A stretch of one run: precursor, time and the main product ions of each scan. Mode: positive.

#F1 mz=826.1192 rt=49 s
622.0287 100
188.0704 30
623.0315 13
205.0969 8
189.0742 4
146.0606 2
624.0350 2

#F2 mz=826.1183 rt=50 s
622.0286 100
188.0702 30
623.0319 13
205.0971 9
189.0729 4
146.0602 3
540.0074 2

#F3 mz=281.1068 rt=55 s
136.0621 100
120.0807 74
162.0399 42
119.0366 18
163.0453 10
97.1035 9
157.0728 8
103.0561 8
119.0732 8
121.0723 7
219.0557 7
137.0475 7
164.1050 7
200.1074 7
238.1793 7
205.1056 6
139.0593 6
188.0683 6
211.0831 6
187.0902 6
146.1000 6
161.0751 6
222.0235 6
175.0722 6
174.0207 5
234.0601 5
236.1018 5
121.0894 5

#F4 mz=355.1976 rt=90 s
113.0707 100
152.0713 50
212.1402 37
295.1246 21
195.1147 20
116.0728 16
196.1195 13
198.1133 13
341.1754 13
296.1715 12
153.0742 11
149.0150 10
114.0538 9
326.1442 9
223.1052 9
169.0959 9
213.1451 8
251.1425 8
141.0540 8
153.1056 8
98.0239 7
146.0573 7
155.0310 7
142.0715 6
127.0875 6
145.0663 6
211.0403 6
309.1058 6

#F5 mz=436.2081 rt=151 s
162.0910 100
275.1769 16
146.0959 15
204.1384 15
145.0661 15
112.1112 15
301.0652 15
323.1242 15
229.0998 14
110.0715 14
160.0910 13
134.0666 12
213.1100 12
120.0798 12
180.1146 11
133.0807 11
289.0959 11
133.0618 10
224.1644 10
147.1104 10
222.1463 10
310.1385 9
303.0966 9
249.1249 8
226.0762 8
297.1121 8
243.1119 8
250.0047 8

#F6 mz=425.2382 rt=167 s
136.0750 100
244.1643 63
215.1402 19
235.1394 19
249.1586 17
137.0814 14
147.1131 13
217.1163 13
84.0829 12
129.1034 11
175.1198 11
243.1357 11
213.1248 11
226.1556 10
277.1522 10
301.1933 9
327.2014 8
213.0859 7
388.1816 7
216.1055 7
183.1498 7
227.1612 7
303.1344 6
152.9933 6
130.0635 6
245.1667 6
205.0996 6
241.1595 6

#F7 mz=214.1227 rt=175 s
199.0982 100
182.0956 76
170.0963 65
198.0905 48
200.1047 42
183.1018 41
171.1018 16
153.0695 7
180.0802 7
93.0573 7
201.1090 7
169.0927 6
155.0837 5
184.1058 5
156.0803 5
214.1266 4
152.0638 3
143.0716 3
168.0836 3
165.0690 2
145.0828 2

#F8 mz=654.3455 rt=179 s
415.2175 100
284.1228 46
212.1383 32
416.2213 22
155.0823 13
243.1325 12
240.1355 10
302.1349 7
187.0736 7
113.0723 7
318.1647 7
285.1277 7
397.2054 7
256.1302 6
261.1402 6
300.1513 5
369.2184 5
141.0651 4
622.0244 3
398.2085 3
84.0483 3
277.1237 3
654.3448 3
169.0943 3
197.1259 3
127.0905 2
225.1582 2
258.1447 2

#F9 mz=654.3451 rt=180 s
415.2187 100
284.1248 57
212.1389 32
155.0814 22
416.2238 21
243.1322 13
240.1366 11
397.2069 8
256.1290 8
187.0682 6
302.1346 6
113.0710 6
318.1669 5
187.1055 5
622.0287 5
132.1035 4
141.0654 4
213.1403 4
244.1351 4
195.1157 4
197.1283 4
127.0869 4
637.3080 3
261.1454 3
369.2134 3
654.3488 3
285.1257 2
229.1135 2

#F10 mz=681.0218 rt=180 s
622.0280 100
299.1194 32
281.1148 17
213.1229 17
231.1326 16
546.3289 15
197.1149 13
540.0115 11
200.1030 9
317.1367 9
211.1326 8
418.2642 8
234.1477 7
156.0658 7
185.1283 6
552.0904 6
623.0296 6
300.1269 6
135.0561 6
318.1362 6
196.1001 5
558.0091 5
195.0760 5
244.1253 5
312.1704 5
242.1559 5
215.1400 5
679.3063 4

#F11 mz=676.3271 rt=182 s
676.3267 100
563.2429 30
211.1289 12
564.2407 10
536.2672 10
434.1987 8
231.1343 6
130.0724 6
517.2353 5
115.0882 5
665.2914 5
664.8383 5
534.0562 5
199.0431 5
245.1160 4
368.0419 4
520.2394 4
177.1044 4
274.1238 4
313.1273 4
257.1370 4
352.0367 4
544.2323 4
147.0738 4
364.0525 4
586.1720 4
366.1309 4
246.1370 4

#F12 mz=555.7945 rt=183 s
120.0802 100
219.1486 59
129.1022 35
183.1498 22
226.1182 18
392.2186 13
247.1408 12
244.1266 12
185.0923 12
455.2209 12
136.0729 12
165.0528 11
230.1097 11
211.1452 11
191.1194 10
319.6795 9
437.2196 9
319.1873 8
130.1032 8
553.2720 8
200.1409 8
215.1368 8
121.0826 8
456.2340 8
182.0801 7
238.1229 7
116.0684 7
202.1195 7

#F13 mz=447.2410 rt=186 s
323.1828 100
341.1473 79
129.1014 77
226.1176 67
195.1123 40
120.0827 35
199.1801 32
244.0932 31
155.0799 30
412.1759 30
324.1904 20
179.0897 18
278.1599 18
86.0985 17
366.1736 17
132.1025 16
194.1044 15
212.1069 14
137.0675 14
242.1884 13
252.1710 13
325.2000 13
384.1880 13
226.1540 12
251.1777 12
257.1358 12
319.1206 12
342.1436 12

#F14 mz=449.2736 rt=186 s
323.1849 100
341.1447 77
155.0822 62
226.1191 60
129.1012 55
195.1114 47
412.1821 30
447.2576 28
120.0814 26
132.1026 23
244.0910 23
278.1631 22
203.1382 21
324.1880 21
342.1503 19
384.1869 19
221.1313 17
199.1786 14
261.1614 14
279.1684 14
269.1602 14
180.1032 13
159.0821 12
155.1159 12
254.1571 12
446.2501 12
233.1339 12
181.1054 10

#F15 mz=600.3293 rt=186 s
159.1131 100
197.1174 61
187.1061 54
284.1240 52
185.1639 40
300.1929 35
446.2560 28
369.2141 28
213.1582 25
397.2028 25
227.0988 23
258.1406 22
201.1217 18
171.1123 18
160.1154 17
86.0994 17
129.1013 17
187.0705 17
301.1925 16
143.1163 16
102.0564 16
173.0961 16
480.2387 16
276.1554 15
229.1176 15
338.1360 13
254.1511 12
199.1121 11

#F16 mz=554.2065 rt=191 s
183.1025 100
184.1049 12
182.0964 10

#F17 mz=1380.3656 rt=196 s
714.1486 100
876.2001 66
1380.3705 51
715.1481 38
877.2035 36
1038.2506 29
552.0966 26
390.0416 25
534.0883 17
1200.2983 15
1039.2576 15
716.1506 12
408.0493 11
878.1996 11
391.0505 9
553.0978 8
1201.3057 7
1362.3522 6
1202.3097 6
696.1370 4
1041.2617 4
879.2106 4
1040.2474 4
409.0581 3
535.0903 3
840.1802 3
858.1874 3
97.0306 3

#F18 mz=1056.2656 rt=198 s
408.0531 100
1056.2633 45
876.2003 30
552.0958 27
714.1473 26
409.0555 20
877.2026 10
715.1525 9
1038.2496 8
348.0865 8
410.0529 7
570.1065 6
553.0966 6
390.0427 6
732.1548 6
878.1965 4
716.1545 4
1039.2498 4
374.0648 3
554.0983 3
391.0442 2
733.1628 2

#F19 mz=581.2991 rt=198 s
385.2198 100
120.0802 56
197.1194 35
368.1976 22
265.1511 19
283.1599 14
231.1120 13
110.0715 10
248.1314 10
196.1087 10
390.0396 9
286.1375 9
270.1838 9
313.2380 9
385.7011 8
187.0690 8
136.0748 8
211.1100 8
200.1013 8
386.1272 7
129.0658 7
296.1264 7
386.2227 7
247.1460 7
121.0814 7
225.1723 7
314.1263 7
187.1044 7

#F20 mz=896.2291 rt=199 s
408.0555 100
896.2283 48
409.0581 23
552.0983 21
734.1779 20
390.0458 16
894.2126 13
714.1407 11
732.1581 10
348.0855 8
553.1028 7
410.0549 6
735.1815 6
733.1807 5
183.0985 5
392.0578 4
157.0908 4
374.0709 3
437.0548 3
571.1098 3
860.1589 3
407.8219 3
645.0004 3
85.0315 3
554.1075 3
570.1848 3
736.2104 3
345.1150 3

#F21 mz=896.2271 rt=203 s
408.0504 100
896.2264 39
552.0945 39
409.0572 22
390.0397 19
894.2010 16
734.1857 15
410.0513 13
374.0645 12
197.1152 10
714.1512 8
715.1479 8
570.1152 7
348.0822 7
876.3754 6
200.1454 5
265.0601 5
518.8324 5
614.2252 5
649.8215 4
391.0726 4
705.2638 4
877.1954 4
651.1699 4
288.2007 4
478.1570 4
735.1677 4
479.2589 4

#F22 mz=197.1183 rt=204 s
197.1189 100
182.0943 55
155.0831 39
181.0861 18
154.0788 15
195.1030 10
168.0898 9
166.0767 8
133.0789 5
180.0768 5
174.9915 5
137.0476 5
142.9608 4
156.0705 4
111.0975 4
108.0791 4
153.0726 4
91.0598 3

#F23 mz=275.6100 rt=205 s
183.1022 100
197.1185 29
184.1078 25
200.1032 13
182.0935 10
198.1189 9
212.1077 8
99.0601 8
177.0776 7
120.0430 7
92.0548 6
132.0446 6
199.0716 6
132.0806 5
196.1065 5
118.0618 5
200.0686 4
215.1264 4
185.1192 4
146.0582 4
225.1017 4
79.0540 4
100.0515 4
130.0688 4
148.0482 4
145.0662 4
95.0855 4
211.0960 4

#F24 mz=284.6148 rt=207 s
183.1034 100
197.1180 71
99.0638 26
130.0676 20
198.1227 19
200.1064 16
170.0786 14
182.0974 13
184.1070 13
196.1130 13
211.1342 11
215.1327 9
196.0802 9
120.0445 8
91.0487 8
169.0890 7
148.0383 7
164.0778 7
199.1035 6
132.0463 6
198.0832 6
170.1102 6
199.1271 6
156.0676 6
131.0680 5
136.0707 5
169.1086 5
125.9597 4

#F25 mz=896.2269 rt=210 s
714.1506 100
390.0441 92
552.0916 66
896.2164 58
408.0531 51
534.0830 49
715.1516 36
716.1594 25
391.0449 24
211.1320 13
535.0926 12
553.1032 9
197.1183 9
554.0925 8
894.2216 8
289.0869 8
183.1006 8
212.1027 7
679.9883 7
894.3340 7
677.1401 7
585.3625 6
370.1787 6
696.1346 6
302.1298 6
348.0895 6
636.3228 6
392.0492 6

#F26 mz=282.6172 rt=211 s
183.1018 100
197.1187 59
198.1228 17
182.0961 14
181.0897 14
184.1059 13
177.0910 11
196.1080 10
200.1054 9
146.0623 7
168.0795 6
211.1344 6
196.0725 5
141.0685 5
91.0503 5
208.0777 5
189.1304 5
99.0644 4
165.0844 4
261.0420 4
149.1067 4
197.2392 4
212.1441 4
94.0768 4
146.0958 4
183.2366 4
85.0485 4
148.0845 4

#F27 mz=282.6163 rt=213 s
183.1028 100
197.1176 88
198.1220 17
182.0960 17
196.1116 11
99.0636 11
184.1066 8
200.1054 7
214.1216 5
148.0372 5
146.0616 5
211.1346 4
204.1081 4
212.1442 4
169.0945 4
215.1320 4
116.0606 4
120.0440 4
181.0887 4
247.0640 3
211.0970 3
225.1011 3
81.0673 3
131.0712 3
212.1057 3
155.0840 3
91.0536 3
177.0862 3

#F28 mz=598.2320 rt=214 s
211.1338 100
212.1360 13
210.1248 12
197.1192 8
227.1279 8
187.0706 5
547.2999 4
215.1375 4
185.0914 4
379.1523 3
244.0919 3
120.0946 3
216.0957 3
318.1212 2
183.1021 2
267.1530 2
596.3763 2
211.1723 2
120.0806 2
265.0915 2
159.0883 2
216.1403 2
527.2293 2

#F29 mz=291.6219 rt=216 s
197.1182 100
106.0715 26
183.1026 19
198.1222 19
211.1344 16
196.1127 15
214.1183 13
99.0624 10
229.1436 9
212.1438 6
120.0462 5
213.1137 5
215.1232 5
130.0635 5
210.1231 4
137.0432 4
204.1112 4
184.0906 4
148.0391 4
120.0761 4
79.0599 3
203.1214 3
212.1124 3
197.0772 3
221.1302 3
172.0428 3
156.0776 3
182.0923 3

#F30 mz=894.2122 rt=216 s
408.0536 100
714.1434 78
894.2127 56
552.0978 53
390.0437 33
715.1471 32
374.0661 31
409.0573 27
696.1413 22
553.0963 21
348.0924 16
716.1549 14
197.1190 12
876.2084 10
391.0473 9
877.2021 8
375.0644 8
697.1337 7
410.0560 7
196.1098 6
570.1131 6
554.1008 5
392.0490 4
211.1369 4
180.1106 4
183.1131 4
644.3464 3
890.9534 3

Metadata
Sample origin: Mus musculus
Acquired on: impact
Sample: extract: methanol-water (1:1); material: caecum tissue; health: healthy; method: C18 RP-UHPLC, Bruker Maxis Impact, positive ESI
Data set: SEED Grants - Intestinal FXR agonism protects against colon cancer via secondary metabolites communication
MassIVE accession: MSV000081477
